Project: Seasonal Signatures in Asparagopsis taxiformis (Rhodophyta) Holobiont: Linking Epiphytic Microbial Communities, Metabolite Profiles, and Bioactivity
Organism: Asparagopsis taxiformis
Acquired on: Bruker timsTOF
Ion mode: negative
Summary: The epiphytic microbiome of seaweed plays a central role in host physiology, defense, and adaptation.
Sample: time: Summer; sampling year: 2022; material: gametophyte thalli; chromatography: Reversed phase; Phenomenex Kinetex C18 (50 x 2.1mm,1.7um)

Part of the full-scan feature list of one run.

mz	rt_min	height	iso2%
613.5599	9.92	1.1e5	12
757.6566	9.92	2.1e4	19
925.8432	9.92	8.2e3	31
589.4687	9.92	7.7e3	21
441.2629	9.92	6.2e3	-
365.2654	9.92	4.9e3	-
351.2522	9.92	4.8e3	-
383.3532	9.95	9.0e4	4
757.4271	9.98	4.8e3	-
309.2801	10.04	4.5e4	-
445.3679	10.04	4.5e3	-
367.3582	10.07	6.4e4	4
625.3864	10.11	9.3e3	-
649.1297	10.11	4.6e3	92
551.3318	10.14	1.1e5	98
537.3160	10.14	9.4e4	97
529.2853	10.14	8.8e4	24
527.2873	10.14	6.7e4	-
491.3106	10.14	5.1e4	100
507.4056	10.14	4.8e4	-
493.3898	10.14	1.2e4	-
112.9857	10.17	2.3e4	-
720.2950	10.17	7.9e3	-
503.3737	10.17	5.8e3	-
585.1988	10.17	5.3e3	-
328.2860	10.17	4.9e3	-
451.2932	10.20	1.5e4	-
607.2627	10.20	1.1e4	33
617.2921	10.20	9.8e3	-
839.5885	10.20	7.1e3	21
685.4070	10.20	4.7e3	-
391.3111	10.23	1.5e4	-
393.3739	10.23	9.4e3	-
405.2865	10.23	9.4e3	-
605.2651	10.23	8.5e3	-
631.3071	10.23	8.5e3	-
615.2935	10.23	7.6e3	-
629.3094	10.23	7.4e3	-
569.2868	10.23	5.4e3	97
693.4118	10.23	4.6e3	-
457.3688	10.23	4.5e3	-
311.2957	10.26	3.6e4	-
827.5517	10.29	4.6e4	15
755.5673	10.29	6.8e3	-
389.3094	10.33	2.3e5	-
375.2938	10.33	1.0e5	6
697.4064	10.33	3.6e4	-
407.3528	10.33	6.1e3	-
989.4247	10.33	5.4e3	-
496.2821	10.33	5.3e3	-
605.1840	10.33	5.2e3	-
686.3084	10.36	1.9e5	-
551.3316	10.36	1.7e5	101
529.2852	10.36	1.7e5	24
537.3159	10.36	1.6e5	97
527.2872	10.36	1.3e5	-
700.3241	10.36	1.2e5	6
491.3104	10.36	9.5e4	102
853.5667	10.36	7.0e3	-
655.4214	10.36	6.5e3	-
332.2966	10.36	6.2e3	-
405.0368	10.36	5.4e3	-
391.0210	10.36	4.8e3	-
124.9244	10.39	8.2e4	-
126.9222	10.39	7.6e4	-
559.1826	10.39	5.0e4	47
513.1772	10.39	4.6e4	49
573.1993	10.39	3.0e4	54
557.1846	10.39	2.7e4	-
138.9401	10.39	2.5e4	-
511.1790	10.39	2.3e4	-
140.9380	10.39	2.3e4	-
571.2034	10.39	2.0e4	-
547.1560	10.39	1.9e4	-
553.1498	10.39	6.1e3	-
520.3933	10.42	1.3e5	-
297.2802	10.42	6.8e4	-
549.1538	10.42	3.9e4	71
533.3034	10.42	1.5e4	15
216.8331	10.42	7.9e3	-
655.3978	10.42	6.2e3	-
663.3650	10.45	6.0e3	-
699.4225	10.48	8.0e4	10
831.6749	10.48	8.5e3	-
625.3872	10.48	5.6e3	-
519.3908	10.52	3.6e5	-
521.3919	10.52	4.6e4	-
663.4881	10.52	8.5e3	-
397.3685	10.52	4.6e3	-
329.2884	10.55	1.0e5	7
449.2945	10.55	6.0e4	-
668.3179	10.55	1.5e4	-
682.3333	10.55	1.0e4	-
749.4599	10.55	4.5e3	82
669.4117	10.58	1.5e4	-
723.4236	10.58	4.6e3	-
571.2186	10.61	1.3e4	50
547.4220	10.61	9.2e3	24
617.2239	10.61	5.0e3	-
679.3962	10.61	4.7e3	-
713.4038	10.61	4.5e3	-
607.1956	10.64	1.4e4	65
471.4055	10.64	6.1e3	-
605.1957	10.64	5.9e3	-
734.3100	10.64	4.7e3	-
575.1702	10.64	4.6e3	-
326.2704	10.67	2.4e4	-
344.2808	10.67	6.6e3	-
736.2892	10.67	6.3e3	-
282.2808	10.67	6.1e3	-
365.2846	10.67	4.8e3	-
695.4276	10.70	2.5e4	-
725.4381	10.70	2.0e4	-
729.4334	10.70	1.5e4	-
732.2941	10.70	5.4e3	-
701.4039	10.70	4.9e3	-
587.3394	10.73	3.4e4	49
711.4225	10.73	1.8e4	-
365.1643	10.73	1.7e4	-
571.2953	10.73	8.7e3	-
569.2950	10.73	7.2e3	-
773.4569	10.73	6.4e3	-
505.3889	10.73	5.3e3	-
595.3420	10.73	5.0e3	-
730.6278	10.73	4.8e3	-
419.1515	10.73	4.5e3	-
687.4224	10.73	4.5e3	-
701.5940	10.77	5.6e5	-
509.3619	10.77	2.0e5	44
533.3522	10.77	6.6e4	18
475.3860	10.77	3.7e4	-
579.3578	10.77	3.0e4	-
653.4590	10.77	2.9e4	-
695.3919	10.77	1.6e4	-
655.4575	10.77	1.5e4	-
162.9826	10.77	1.3e4	-
715.6094	10.77	1.2e4	-
563.1694	10.77	1.1e4	-
677.4490	10.77	1.0e4	-
655.3968	10.77	9.9e3	-
172.9105	10.77	9.9e3	-
611.3297	10.77	9.3e3	-
839.5880	10.77	7.6e3	-
565.1679	10.77	7.6e3	-
741.4328	10.77	7.2e3	-
569.3289	10.77	7.2e3	48
718.7245	10.77	6.6e3	-
573.1998	10.77	6.3e3	-
549.3836	10.77	5.9e3	-
561.1735	10.77	5.5e3	-
527.1933	10.77	5.5e3	-
719.6810	10.77	5.4e3	-
718.7652	10.77	5.4e3	-
825.5716	10.77	4.8e3	-
221.0673	10.77	4.5e3	-
718.3148	10.80	3.8e6	5
704.2991	10.80	1.7e6	5
312.2910	10.80	7.5e5	2
713.4379	10.80	6.2e5	11
533.4064	10.80	2.4e5	13
423.0275	10.80	1.4e5	-
598.2751	10.80	4.6e4	-
593.3738	10.80	3.3e4	22
409.0119	10.80	3.1e4	-
551.3626	10.80	2.4e4	-
658.2928	10.80	2.4e4	-
578.2689	10.80	1.8e4	-
623.4530	10.80	1.2e4	-
719.5501	10.80	9.7e3	20
721.5002	10.80	9.6e3	106
718.6961	10.80	8.4e3	-
718.5708	10.80	7.6e3	-
719.7109	10.80	6.2e3	-
719.7404	10.80	6.1e3	-
723.4544	10.80	6.0e3	-
725.4031	10.80	6.0e3	-
718.8722	10.80	5.8e3	-
718.8347	10.80	5.8e3	-
718.7943	10.80	5.8e3	-
718.8613	10.80	5.5e3	-
757.4281	10.80	5.0e3	-
719.9119	10.80	4.8e3	-
719.8556	10.80	4.7e3	-
719.9485	10.80	4.5e3	-
719.9965	10.80	4.4e3	-
694.2704	10.83	5.7e5	34
641.5731	10.83	1.5e5	18
617.4823	10.83	1.1e5	-
336.3273	10.83	6.7e4	-
619.4835	10.83	2.4e4	11
743.4484	10.83	2.0e4	-
396.3484	10.83	1.8e4	-
638.2877	10.83	1.5e4	-
731.4506	10.83	1.5e4	15
727.4520	10.83	1.4e4	-
717.4371	10.83	1.1e4	-
821.6455	10.83	8.2e3	55
729.6253	10.83	8.0e3	-
719.1145	10.83	6.5e3	-
719.4842	10.83	6.4e3	-
718.6642	10.83	6.2e3	-
719.0316	10.83	5.3e3	-
172.9581	10.83	5.2e3	-
719.7749	10.83	4.7e3	-
677.5497	10.86	3.6e5	49
473.3853	10.86	3.3e5	-
703.5966	10.86	1.1e5	11
785.6695	10.86	3.0e4	31
669.4125	10.86	2.3e4	17
681.4121	10.86	2.0e4	17
727.4176	10.86	1.2e4	-
657.4115	10.86	1.0e4	-
693.4116	10.86	7.3e3	-
678.4515	10.86	6.5e3	-
597.3682	10.86	6.4e3	-
791.3486	10.86	5.9e3	-
527.4472	10.86	5.3e3	-
612.3316	10.86	5.1e3	-
718.9639	10.86	5.1e3	-
719.8097	10.86	4.6e3	-
654.3027	10.89	5.2e4	-
239.0779	10.89	4.0e4	14
484.3058	10.89	3.0e4	-
654.4614	10.89	1.5e4	-
194.9062	10.89	1.3e4	-
753.4340	10.89	9.7e3	-
793.3473	10.89	6.7e3	-
737.4694	10.89	6.3e3	-
771.4431	10.89	5.3e3	-
462.3592	10.92	1.7e5	-
509.2618	10.92	6.2e3	-
611.4666	10.92	5.5e3	-
485.2712	10.92	4.8e3	-
835.5577	10.95	2.0e4	23
821.5423	10.95	1.4e4	21
811.5134	10.95	8.4e3	43
196.9022	10.95	8.1e3	-
100.9262	10.95	6.7e3	-
618.4846	10.99	5.8e4	-
662.3276	10.99	1.4e4	-
648.3118	10.99	1.2e4	-
668.3180	10.99	1.1e4	-
716.4222	10.99	7.5e3	-
172.8431	10.99	5.5e3	-
664.4903	10.99	4.6e3	-
915.5989	11.02	1.9e5	20
951.5755	11.02	3.6e4	48
961.6040	11.02	3.5e4	21
493.3899	11.02	2.8e4	-
479.3741	11.02	9.6e3	-
311.2958	11.05	1.4e5	-
100.9337	11.05	3.1e4	-
417.3404	11.05	7.4e3	-
391.3581	11.05	7.3e3	-
716.6121	11.05	7.0e3	-
380.7143	11.05	6.0e3	-
116.9285	11.08	1.0e6	-
687.5784	11.08	5.6e5	20
118.9270	11.08	2.8e4	-
709.4080	11.08	1.0e4	-
573.2577	11.08	1.0e4	32
803.4696	11.08	7.7e3	-
158.9393	11.08	7.4e3	-
571.2598	11.08	7.3e3	-
759.5084	11.08	5.6e3	33
117.9287	11.11	1.2e5	-
529.4630	11.11	5.7e4	7
114.9341	11.11	5.0e4	-
337.3115	11.11	3.7e4	-
581.3584	11.11	7.0e3	-
609.2338	11.11	5.5e3	72
115.9207	11.11	5.5e3	-
589.1851	11.11	5.4e3	-
745.4606	11.11	4.5e3	-
130.9443	11.14	1.7e4	-
161.1004	11.14	8.6e3	-
411.3843	11.14	7.0e3	-
599.2162	11.14	4.4e3	-
353.3429	11.16	1.0e5	4
434.3091	11.16	2.8e4	-
623.4531	11.16	1.5e4	11
832.6772	11.16	5.3e3	-
364.3222	11.19	7.2e3	-
577.1856	11.19	6.4e3	86
541.2092	11.19	5.7e3	-
601.2286	11.19	5.0e3	-
587.2142	11.23	6.4e3	-
460.3436	11.28	1.1e5	-
282.2808	11.28	5.4e4	-
672.2739	11.28	1.3e4	-
496.2824	11.28	5.2e3	-
326.2707	11.28	4.7e3	-
686.3090	11.31	2.8e5	6
700.3248	11.31	1.5e5	6
676.2794	11.31	1.6e4	34
516.2886	11.31	1.2e4	-
640.3030	11.31	9.4e3	-
476.2762	11.31	5.6e3	-
671.4286	11.33	8.2e3	-
695.4278	11.49	6.5e3	-
236.9164	11.54	1.3e4	-
238.9122	11.58	1.3e4	-
318.8855	11.62	5.7e3	-
118.9246	11.67	4.6e4	-
200.8931	11.67	3.9e4	-
122.9696	11.69	2.9e4	-
278.8715	11.69	1.4e4	-
201.8931	11.69	6.4e3	-
119.9245	11.69	5.2e3	-
216.8542	11.71	1.2e4	-
277.8749	11.71	1.1e4	-
180.9409	11.71	5.5e3	-
418.8108	11.71	4.6e3	42
276.8750	11.73	4.6e4	-
416.8147	11.73	5.3e3	-
178.9453	11.75	7.2e3	-
134.8947	11.77	1.2e5	-
136.8919	11.77	4.2e4	-
198.8977	11.77	1.3e4	-
132.9003	11.77	6.7e3	-
137.8920	11.77	5.3e3	-
135.8949	11.79	1.3e4	-
226.8306	11.79	6.9e3	-
256.8468	11.79	5.2e3	-
354.8533	11.81	4.9e3	-
352.8608	11.88	5.8e3	-
274.8800	11.88	4.7e3	-
240.8711	12.03	4.4e3	-
194.9061	12.10	5.2e4	-
138.9106	12.16	5.5e3	-
312.9147	12.19	1.0e4	-
456.8043	12.19	4.8e3	-
294.9043	12.21	1.4e4	-
612.7977	12.21	5.1e3	-
334.8968	12.23	2.4e4	-
440.8610	12.23	1.1e4	-
195.9062	12.23	9.1e3	-
506.8328	12.23	7.6e3	-
400.8686	12.24	2.3e4	-
284.8678	12.24	5.2e3	-
206.9502	12.26	1.2e4	-
178.9032	12.26	5.8e3	-
228.9323	12.28	1.6e4	-
272.8839	12.28	5.9e3	-
244.8753	12.30	9.1e3	-
176.8955	12.30	6.7e3	-
350.8398	12.30	4.7e3	-
188.9396	12.35	2.3e4	-
100.9858	12.36	5.6e3	-
144.9756	12.38	5.4e3	-
141.0170	12.38	4.5e3	-
239.0778	13.72	3.8e4	9
261.0598	13.72	7.8e3	-
221.0673	13.72	6.2e3	-
339.0033	13.72	4.8e3	-
293.1761	13.74	4.4e4	-
236.1055	13.74	1.5e4	-
221.1545	13.74	9.4e3	-
220.1466	13.77	5.3e3	-
244.8751	13.84	8.3e3	-
277.1842	13.93	4.7e3	-
235.1215	13.95	8.8e3	-
221.1547	13.95	7.1e3	-
178.9031	13.98	6.4e3	-
156.9211	14.02	4.6e3	-
339.2001	14.16	5.2e3	-
199.1704	14.31	5.2e3	-
365.1642	14.34	1.0e4	16
389.3097	14.40	1.6e4	-
306.1999	14.41	6.9e3	-
533.4066	14.41	6.4e3	-
467.2869	14.41	6.4e3	-
641.5736	14.41	5.9e3	-
509.3623	14.45	7.1e3	-
702.5970	14.45	4.6e3	-
305.1979	14.48	2.8e4	-
473.3861	14.48	1.2e4	-
718.3150	14.48	7.4e3	-
407.2657	14.50	2.6e4	14
690.2838	14.52	9.9e3	-
701.5944	14.52	9.2e3	-
677.5498	14.52	9.2e3	61
445.2399	14.52	5.4e3	-
329.2887	14.53	1.6e4	-
443.2421	14.53	1.3e4	-
134.8947	14.62	1.6e4	-
205.1600	14.64	4.5e4	-
136.8919	14.68	5.7e3	-
227.2019	14.73	2.3e4	-
